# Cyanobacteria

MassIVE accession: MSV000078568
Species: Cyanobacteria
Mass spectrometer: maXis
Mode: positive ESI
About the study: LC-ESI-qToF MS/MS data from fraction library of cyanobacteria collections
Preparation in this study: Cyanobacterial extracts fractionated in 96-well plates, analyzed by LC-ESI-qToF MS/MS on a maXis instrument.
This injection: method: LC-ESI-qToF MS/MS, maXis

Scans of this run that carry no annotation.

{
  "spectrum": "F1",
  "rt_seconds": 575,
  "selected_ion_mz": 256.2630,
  "peaks": [[256.2616, 999], [187.0302, 88], [161.8667, 68], [192.8189, 66], [213.1440, 63], [144.0096, 62], [215.0369, 60], [217.8568, 59], [103.0730, 58], [165.9052, 55], [232.0403, 53], [215.8900, 51], [254.1733, 49], [205.1568, 48], [197.1265, 47], [81.1072, 45], [217.8861, 43], [220.9730, 42]]
}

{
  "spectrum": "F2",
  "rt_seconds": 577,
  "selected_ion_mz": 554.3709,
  "peaks": [[554.3708, 999], [551.9099, 117], [158.9592, 80], [232.1282, 71], [543.8825, 70], [493.5980, 67], [551.6617, 67], [533.3372, 66], [285.9314, 62], [150.9998, 60], [273.1505, 57], [550.3956, 57], [552.5748, 57], [133.0829, 56], [280.8987, 56], [544.3906, 56], [146.1070, 55], [508.5404, 55]]
}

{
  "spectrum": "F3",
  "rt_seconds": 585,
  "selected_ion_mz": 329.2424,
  "peaks": [[329.2426, 999], [286.2846, 172], [307.0820, 107], [304.2938, 99], [285.2817, 85], [308.8949, 83], [311.1447, 76], [263.1220, 75], [261.0810, 72], [263.8735, 69], [265.2526, 67], [303.0253, 66], [192.1846, 64], [319.2150, 61], [320.3503, 61], [263.8993, 60], [289.1761, 60], [295.8719, 57]]
}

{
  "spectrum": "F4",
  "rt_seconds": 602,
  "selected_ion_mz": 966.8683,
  "peaks": [[494.5654, 999], [495.2998, 899], [495.5674, 384], [496.3036, 316], [226.9502, 126], [966.8771, 120], [497.3104, 102], [293.2036, 76], [150.9766, 75], [496.5610, 67], [525.8181, 66], [191.1234, 63], [371.1619, 63], [490.3238, 63], [69.9795, 62], [295.2042, 62], [895.7723, 59], [895.6956, 58]]
}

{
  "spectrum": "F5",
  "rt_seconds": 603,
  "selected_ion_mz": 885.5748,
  "peaks": [[495.2964, 999], [494.5667, 508], [413.2651, 491], [495.5682, 335], [496.2967, 261], [226.9534, 171], [536.3183, 101], [790.7884, 97], [882.5792, 95], [321.8513, 90], [232.0500, 88], [391.3925, 88], [822.2365, 88], [242.9194, 86], [372.1596, 86], [797.8170, 86], [885.5828, 86], [498.3022, 85]]
}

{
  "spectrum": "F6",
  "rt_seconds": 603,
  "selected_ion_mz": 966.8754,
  "peaks": [[494.5652, 999], [495.5638, 354], [495.2984, 326], [362.9295, 96], [411.3723, 74], [216.9238, 65], [802.8225, 65], [516.3815, 63], [430.9979, 62], [415.2933, 61], [492.5741, 61], [496.5688, 59], [870.6697, 59], [305.1801, 58], [334.2625, 58], [259.1898, 56], [496.9170, 56], [624.7488, 56]]
}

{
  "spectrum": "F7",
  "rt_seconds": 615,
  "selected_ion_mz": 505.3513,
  "peaks": [[270.3134, 999], [505.3454, 879], [320.8597, 819], [388.8530, 722], [167.0149, 698], [371.8295, 674], [503.3434, 614], [503.4083, 614], [184.8877, 602], [379.2696, 602], [284.3358, 554], [288.9283, 541], [373.2162, 541], [412.7945, 541], [256.2694, 530], [502.3489, 530], [149.0767, 518], [218.8661, 505]]
}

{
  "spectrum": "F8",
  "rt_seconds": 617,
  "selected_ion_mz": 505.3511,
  "peaks": [[505.3508, 999], [205.0826, 518], [503.3469, 424], [184.8913, 408], [320.8625, 408], [275.2110, 303], [149.0499, 272], [185.8861, 235], [221.9153, 225], [270.2740, 225], [463.0799, 225], [223.1653, 220], [226.9567, 220], [143.9693, 209], [252.8968, 209], [306.9009, 209], [501.3323, 209], [270.3166, 204]]
}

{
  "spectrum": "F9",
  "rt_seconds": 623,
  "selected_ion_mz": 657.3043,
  "peaks": [[657.3011, 999], [539.2375, 352], [540.2488, 231], [226.9490, 154], [541.2380, 116], [367.9244, 105], [247.1279, 104], [158.9704, 93], [456.8383, 90], [531.7164, 85], [134.0675, 81], [524.8199, 81], [509.3222, 78], [380.2463, 76], [315.1093, 74], [331.1688, 72], [263.1230, 71], [276.9335, 71]]
}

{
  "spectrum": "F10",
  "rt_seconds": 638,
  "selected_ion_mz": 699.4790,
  "peaks": [[226.9503, 999], [430.9118, 695], [158.9593, 402], [615.2862, 264], [498.8986, 256], [616.2952, 223], [555.2372, 221], [288.9250, 171], [634.8762, 154], [597.2973, 140], [362.9286, 136], [627.1733, 114], [566.8811, 112], [307.1893, 106], [227.9602, 102], [458.8704, 100], [510.9005, 97], [75.0412, 95]]
}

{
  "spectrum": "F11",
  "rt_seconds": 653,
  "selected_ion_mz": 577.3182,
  "peaks": [[577.3186, 999], [535.2698, 284], [536.2726, 88], [507.2736, 51], [435.2550, 26], [508.2779, 23], [447.2146, 22], [537.2720, 21], [506.2297, 14], [462.2386, 12], [461.2324, 12], [550.3207, 9], [434.2444, 9], [549.3199, 9], [534.2621, 8], [448.2218, 8], [517.2596, 7], [535.3395, 7]]
}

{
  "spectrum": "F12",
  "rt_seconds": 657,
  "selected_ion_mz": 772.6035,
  "peaks": [[704.6161, 999], [705.6180, 361], [226.9503, 325], [430.9144, 185], [706.6226, 110], [498.9032, 97], [362.9263, 95], [158.9657, 93], [566.8943, 81], [634.8814, 71], [362.2777, 66], [215.0988, 63], [473.9102, 59], [371.1582, 54], [569.9933, 54], [277.1760, 53], [426.2757, 53], [542.7383, 53]]
}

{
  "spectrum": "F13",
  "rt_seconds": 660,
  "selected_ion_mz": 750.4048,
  "peaks": [[709.3768, 999], [711.3769, 503], [710.3776, 455], [712.3785, 193], [693.3444, 85], [747.8431, 75], [679.6113, 67], [158.9643, 58], [226.9512, 54], [681.6130, 44], [713.3791, 42], [379.1793, 38], [294.9366, 37], [412.2192, 37], [701.5914, 37], [146.1142, 36], [618.4944, 36], [653.3099, 35]]
}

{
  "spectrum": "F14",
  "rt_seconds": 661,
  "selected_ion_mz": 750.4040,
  "peaks": [[709.3760, 999], [711.3766, 609], [710.3790, 549], [712.3755, 188], [226.9479, 106], [693.3511, 101], [678.6030, 59], [694.3502, 54], [713.3845, 54], [158.9636, 52], [679.6026, 48], [387.2087, 39], [747.8501, 38], [336.9192, 37], [631.4430, 36], [709.9132, 36], [149.0980, 34], [334.2248, 34]]
}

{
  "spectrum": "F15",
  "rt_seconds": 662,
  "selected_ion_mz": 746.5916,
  "peaks": [[709.3769, 999], [710.3818, 314], [711.3813, 168], [678.5919, 138], [226.9492, 57], [701.6013, 49], [744.8233, 44], [699.4678, 44], [679.5934, 41], [609.9702, 40], [323.1547, 38], [334.2321, 36], [744.6655, 36], [345.1707, 35], [504.3609, 35], [634.4849, 35], [189.0892, 32], [676.8817, 32]]
}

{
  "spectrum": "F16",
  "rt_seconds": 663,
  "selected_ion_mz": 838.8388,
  "peaks": [[704.6150, 999], [226.9519, 739], [705.6164, 328], [566.8869, 158], [634.8661, 132], [706.6203, 120], [158.9635, 119], [430.9201, 110], [702.8447, 77], [131.0905, 74], [226.9255, 74], [669.4770, 74], [428.9453, 71], [362.9251, 69], [835.7462, 68], [92.9713, 66], [522.6038, 66], [685.4688, 66]]
}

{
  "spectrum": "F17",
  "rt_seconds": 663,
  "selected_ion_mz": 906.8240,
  "peaks": [[226.9510, 999], [770.8487, 201], [158.9660, 182], [704.6057, 146], [702.8633, 140], [362.9289, 116], [227.9563, 101], [566.8784, 98], [67.9021, 88], [69.9610, 72], [366.0290, 72], [607.2603, 72], [457.1528, 71], [523.3776, 68], [904.5608, 65], [762.6255, 64], [583.1576, 62], [565.2495, 61]]
}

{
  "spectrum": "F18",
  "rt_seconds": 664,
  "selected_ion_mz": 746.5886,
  "peaks": [[709.3798, 999], [710.3815, 246], [711.3920, 122], [679.5894, 88], [678.5999, 82], [226.9496, 73], [746.5886, 35], [744.8281, 33], [495.5671, 31], [743.5139, 30], [362.9441, 29], [635.7487, 29], [294.9295, 27], [361.1973, 27], [711.4677, 26], [200.9518, 24], [677.4943, 24], [570.8607, 23]]
}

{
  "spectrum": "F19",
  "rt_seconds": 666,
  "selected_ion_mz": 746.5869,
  "peaks": [[709.3786, 999], [710.3793, 289], [678.5956, 141], [711.3772, 122], [693.3560, 70], [679.6043, 56], [472.9023, 38], [653.3057, 38], [226.9545, 34], [307.9568, 33], [607.7904, 31], [540.8888, 26], [710.2641, 26], [245.1013, 26], [363.2737, 24], [571.2563, 24], [742.8371, 23], [647.5721, 23]]
}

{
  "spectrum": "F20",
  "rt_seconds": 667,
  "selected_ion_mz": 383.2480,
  "peaks": [[342.2196, 999], [343.2205, 368], [344.2206, 331], [345.2190, 128], [315.2079, 121], [217.0986, 104], [381.2882, 101], [245.1337, 94], [317.2048, 90], [259.1429, 76], [130.9675, 70], [135.0047, 59], [275.1576, 58], [381.2339, 57], [268.8650, 56], [138.9952, 54], [287.1688, 54], [91.0507, 53]]
}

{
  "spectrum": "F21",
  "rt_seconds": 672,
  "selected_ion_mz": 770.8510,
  "peaks": [[226.9499, 999], [704.6202, 622], [566.8930, 347], [430.9168, 334], [705.6277, 328], [362.9268, 285], [498.9078, 267], [147.1161, 201], [417.0078, 154], [634.8837, 148], [767.7336, 146], [706.6343, 131], [158.9666, 127], [702.8604, 125], [277.2097, 105], [401.2635, 103], [355.2291, 90], [701.4899, 84]]
}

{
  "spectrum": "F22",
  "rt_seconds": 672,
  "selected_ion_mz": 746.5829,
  "peaks": [[709.3814, 999], [710.3869, 270], [711.3834, 114], [678.5965, 71], [693.3431, 60], [679.5957, 29]]
}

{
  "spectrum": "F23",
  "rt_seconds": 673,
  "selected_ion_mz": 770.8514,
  "peaks": [[226.9509, 999], [704.6149, 506], [705.6234, 361], [498.8973, 305], [706.6160, 227], [566.8896, 205], [430.9144, 193], [158.9652, 187], [362.9254, 140], [417.0032, 127], [147.1149, 95], [345.1564, 94], [115.0922, 88], [768.7913, 88], [634.8860, 83], [707.4980, 83], [322.0979, 80], [634.8237, 80]]
}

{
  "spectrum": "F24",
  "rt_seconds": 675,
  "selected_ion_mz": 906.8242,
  "peaks": [[226.9510, 999], [158.9650, 308], [430.9196, 216], [362.9231, 212], [294.9425, 177], [702.8675, 169], [903.7310, 156], [903.5767, 140], [838.8453, 134], [191.1400, 111], [203.8084, 109], [704.5988, 109], [372.8781, 107], [634.9940, 107], [242.9244, 103], [502.8757, 103], [636.8712, 103], [320.8667, 101]]
}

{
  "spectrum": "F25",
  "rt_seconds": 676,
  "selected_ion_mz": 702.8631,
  "peaks": [[226.9506, 999], [430.9162, 911], [158.9626, 319], [498.9031, 244], [228.9550, 194], [362.9260, 165], [567.9104, 150], [566.8837, 128], [149.0965, 117], [235.0527, 114], [431.9145, 114], [252.8784, 108], [365.1376, 103], [305.0800, 99], [360.2509, 97], [380.2169, 97], [420.3471, 97], [146.1198, 95]]
}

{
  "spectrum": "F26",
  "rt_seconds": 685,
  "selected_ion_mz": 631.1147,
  "peaks": [[226.9513, 999], [430.9113, 631], [362.9263, 586], [498.8992, 253], [629.4147, 177], [373.2377, 162], [631.1111, 147], [294.9370, 141], [247.1336, 106], [295.0217, 106], [567.8545, 106], [90.9765, 99], [425.9081, 99], [158.9635, 95], [383.1812, 95], [399.8860, 95], [379.3882, 93], [283.3119, 91]]
}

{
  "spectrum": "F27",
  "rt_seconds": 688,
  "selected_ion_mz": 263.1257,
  "peaks": [[263.1243, 999], [261.1315, 719], [180.9843, 114], [242.1505, 78], [118.0208, 72], [224.8931, 71], [116.1107, 69], [128.9642, 69], [190.9803, 69], [127.9176, 65], [213.0137, 64], [239.8425, 62], [242.8758, 62], [141.1438, 61], [106.1182, 59], [173.1639, 56], [219.8535, 56], [151.0197, 55]]
}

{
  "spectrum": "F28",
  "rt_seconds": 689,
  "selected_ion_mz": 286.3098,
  "peaks": [[286.3101, 999], [284.3302, 122], [216.9206, 88], [268.2646, 85], [284.2920, 85], [230.1732, 70], [268.3046, 70], [154.0896, 62], [221.1081, 58], [201.9083, 56], [218.9134, 36]]
}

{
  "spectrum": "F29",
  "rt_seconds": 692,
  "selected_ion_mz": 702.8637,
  "peaks": [[226.9512, 999], [430.9128, 754], [362.9236, 430], [566.8862, 365], [498.8997, 283], [158.9633, 279], [699.4832, 185], [431.9190, 145], [700.6286, 130], [500.8926, 118], [629.9868, 116], [698.9862, 116], [214.0051, 112], [294.9608, 108], [231.1348, 102], [699.5480, 96], [230.9291, 94], [537.2563, 94]]
}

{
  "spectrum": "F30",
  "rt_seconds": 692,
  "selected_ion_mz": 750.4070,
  "peaks": [[709.3785, 999], [711.3777, 670], [710.3817, 461], [712.3749, 287], [747.8447, 134], [693.3511, 114], [226.9487, 96], [362.9249, 71], [713.3773, 62], [695.3561, 59], [542.9457, 57], [598.2747, 54], [158.9651, 51], [397.0783, 50], [693.5964, 48], [714.9026, 48], [217.0882, 46], [333.0523, 46]]
}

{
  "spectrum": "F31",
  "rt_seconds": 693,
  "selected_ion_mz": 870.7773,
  "peaks": [[226.9512, 999], [430.9179, 250], [158.9624, 174], [362.9189, 149], [635.8854, 127], [594.3234, 125], [498.8969, 121], [167.0660, 106], [292.9645, 100], [663.4455, 100], [323.3019, 96], [298.9221, 94], [566.8900, 94], [800.6197, 94], [867.7538, 94], [390.9626, 92], [243.9343, 90], [363.9190, 90]]
}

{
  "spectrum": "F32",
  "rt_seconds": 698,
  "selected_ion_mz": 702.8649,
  "peaks": [[226.9500, 999], [430.9137, 699], [158.9642, 476], [362.9228, 321], [566.8925, 302], [498.8944, 300], [699.5693, 142], [428.9115, 115], [634.8779, 113], [161.0620, 111], [600.6021, 111], [700.4621, 108], [700.8098, 108], [160.9635, 104], [497.9398, 104], [700.6664, 104], [352.7960, 98], [496.0496, 98]]
}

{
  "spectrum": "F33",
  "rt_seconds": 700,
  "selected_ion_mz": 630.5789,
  "peaks": [[226.9510, 999], [430.9124, 309], [498.8936, 289], [158.9598, 287], [362.9273, 209], [630.5786, 209], [627.4894, 128], [518.4766, 106], [566.8790, 102], [367.1938, 98], [410.8615, 98], [277.1776, 94], [262.1478, 92], [167.8613, 90], [400.8974, 90], [495.8454, 90], [431.9191, 88], [591.4620, 88]]
}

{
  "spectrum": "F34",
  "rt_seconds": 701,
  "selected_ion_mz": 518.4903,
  "peaks": [[518.4901, 999], [516.5187, 218], [270.3181, 144], [516.3644, 140], [226.9482, 134], [268.3166, 130], [227.9530, 116], [449.2588, 114], [455.3795, 98], [515.3383, 96], [314.9496, 86], [504.5709, 84], [243.9396, 82], [149.0979, 80], [350.8588, 80], [515.5358, 80], [182.8925, 78], [516.4291, 78]]
}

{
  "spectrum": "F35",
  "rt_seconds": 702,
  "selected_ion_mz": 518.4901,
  "peaks": [[518.4911, 999], [516.5139, 150], [226.9510, 71], [311.9298, 50], [270.3124, 46], [516.3736, 44], [188.1006, 39], [324.0189, 38], [514.7562, 36], [419.8935, 36], [362.9267, 32], [283.9266, 32], [488.1844, 32], [135.9225, 31], [343.9345, 31], [151.8918, 30], [158.9627, 30], [395.2135, 30]]
}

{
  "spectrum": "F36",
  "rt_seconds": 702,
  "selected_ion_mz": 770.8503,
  "peaks": [[226.9513, 999], [498.8940, 475], [430.9119, 468], [158.9659, 248], [704.6181, 214], [566.8887, 204], [362.9264, 138], [634.8736, 130], [770.8445, 128], [702.8541, 108], [219.0635, 80], [431.9323, 79], [363.9189, 77], [254.9012, 76], [240.1572, 74], [473.1307, 72], [706.6221, 72], [227.0595, 71]]
}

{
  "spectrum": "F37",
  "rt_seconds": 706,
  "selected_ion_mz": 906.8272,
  "peaks": [[226.9507, 999], [362.9274, 380], [634.8735, 324], [158.9635, 269], [566.8849, 259], [430.9198, 221], [770.8478, 202], [702.8718, 152], [227.9566, 128], [569.5076, 117], [294.9404, 113], [661.2979, 111], [491.2357, 109], [672.3960, 106], [737.1799, 106], [606.5012, 104], [183.0141, 102], [311.9586, 102]]
}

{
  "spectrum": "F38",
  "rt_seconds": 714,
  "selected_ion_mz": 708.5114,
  "peaks": [[663.4565, 999], [708.5097, 823], [495.2690, 569], [496.2662, 364], [551.3314, 323], [664.4609, 308], [439.2052, 210], [607.3879, 151], [665.4638, 132], [552.3296, 118], [609.3882, 102], [226.9482, 93], [704.6204, 71], [553.3362, 68], [706.6108, 68], [497.2708, 61], [644.5899, 61], [643.5967, 55]]
}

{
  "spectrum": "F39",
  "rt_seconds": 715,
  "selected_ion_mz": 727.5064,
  "peaks": [[685.4388, 999], [686.4412, 453], [687.4457, 125], [688.4448, 23]]
}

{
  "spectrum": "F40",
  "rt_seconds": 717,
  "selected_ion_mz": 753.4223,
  "peaks": [[685.4363, 999], [686.4379, 568], [711.3776, 368], [709.3781, 358], [710.3837, 238], [753.4224, 214], [687.4323, 212], [430.9191, 193], [712.3805, 183], [226.9543, 165], [685.5325, 134], [447.8988, 128], [749.4969, 118], [173.1010, 110], [710.5309, 106], [158.9681, 102], [721.4591, 102], [242.9255, 94]]
}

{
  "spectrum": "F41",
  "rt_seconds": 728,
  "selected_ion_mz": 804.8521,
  "peaks": [[146.1170, 999], [226.9521, 478], [362.9295, 243], [430.9144, 211], [498.8988, 156], [566.8851, 140], [147.1216, 110], [158.9595, 103], [634.8693, 102], [800.6404, 90], [657.6096, 85], [400.2896, 82], [499.8978, 82], [216.9209, 80], [294.9644, 78], [372.2243, 77], [666.8074, 77], [294.9351, 75]]
}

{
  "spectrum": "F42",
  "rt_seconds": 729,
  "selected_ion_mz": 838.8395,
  "peaks": [[226.9516, 999], [566.8884, 575], [634.8832, 453], [702.8646, 372], [158.9631, 318], [362.9231, 241], [430.9188, 233], [228.9501, 152], [498.9041, 143], [770.8474, 141], [294.9458, 135], [567.8882, 129], [704.6242, 123], [450.1858, 110], [68.8983, 106], [570.7263, 106], [304.0379, 98], [484.3274, 98]]
}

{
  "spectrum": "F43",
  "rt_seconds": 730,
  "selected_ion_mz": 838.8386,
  "peaks": [[226.9519, 999], [566.8903, 409], [702.8743, 322], [430.9127, 281], [158.9630, 251], [838.8400, 181], [362.9247, 174], [634.8799, 150], [227.9531, 118], [498.8971, 104], [432.9197, 103], [567.8926, 92], [770.8495, 92], [213.1920, 88], [142.9378, 80], [285.1498, 79], [703.8723, 79], [289.1498, 74]]
}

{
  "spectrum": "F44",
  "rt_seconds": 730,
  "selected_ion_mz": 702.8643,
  "peaks": [[226.9531, 999], [430.9178, 740], [158.9657, 211], [227.9503, 151], [566.8956, 150], [702.8699, 132], [498.9019, 129], [362.9279, 100], [199.0720, 87], [146.0359, 85], [233.1152, 85], [345.1721, 85], [350.9848, 84], [199.8647, 82], [487.6544, 81], [420.2164, 78], [298.9722, 76], [363.9244, 75]]
}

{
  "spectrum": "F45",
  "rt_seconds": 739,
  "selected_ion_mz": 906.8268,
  "peaks": [[226.9511, 999], [631.2555, 479], [362.9270, 354], [634.8763, 297], [538.2272, 270], [430.9160, 269], [587.2620, 269], [566.8845, 225], [158.9628, 216], [537.2274, 206], [770.8503, 204], [294.9404, 159], [632.2540, 142], [702.8604, 129], [772.8572, 117], [903.7139, 108], [595.2925, 104], [629.2460, 102]]
}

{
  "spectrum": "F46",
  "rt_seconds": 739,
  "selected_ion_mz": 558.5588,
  "peaks": [[558.5612, 999], [362.9242, 193], [555.3595, 179], [525.3315, 167], [297.0031, 140], [353.0718, 140], [242.9263, 137], [555.5706, 137], [139.0359, 134], [420.8776, 134], [226.9520, 128], [420.9311, 128], [556.5546, 126], [148.9144, 120], [352.8964, 120], [362.8434, 120], [498.8237, 120], [512.4423, 117]]
}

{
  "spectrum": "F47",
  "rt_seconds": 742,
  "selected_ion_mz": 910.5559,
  "peaks": [[226.9508, 999], [362.9282, 414], [634.8774, 376], [537.2298, 319], [631.2521, 272], [702.8602, 225], [566.8973, 168], [770.8549, 159], [910.5580, 155], [632.2651, 149], [487.3939, 136], [581.2217, 134], [632.2393, 128], [635.8724, 121], [540.2335, 111], [182.8963, 108], [294.9380, 106], [838.8604, 106]]
}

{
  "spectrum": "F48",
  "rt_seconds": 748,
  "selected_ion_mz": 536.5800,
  "peaks": [[254.2797, 999], [533.5685, 889], [534.4605, 877], [284.2879, 853], [535.0404, 841], [534.6031, 682], [471.8063, 646], [282.3052, 585], [256.2639, 573], [325.8123, 573], [489.7939, 548], [493.5647, 536], [409.1829, 524], [184.8877, 512], [383.7321, 512], [240.2680, 500], [534.5019, 500], [299.2977, 488]]
}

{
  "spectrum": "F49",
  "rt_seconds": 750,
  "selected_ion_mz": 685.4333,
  "peaks": [[685.4389, 999], [158.9682, 75], [226.9541, 75], [362.9286, 59], [583.8933, 51], [683.4438, 51], [618.5859, 41], [327.1956, 39], [682.1332, 39], [228.9442, 37], [363.9407, 36], [245.1500, 34], [673.8672, 34], [356.2324, 33], [506.3387, 33], [622.4111, 33], [412.8573, 32], [430.9029, 32]]
}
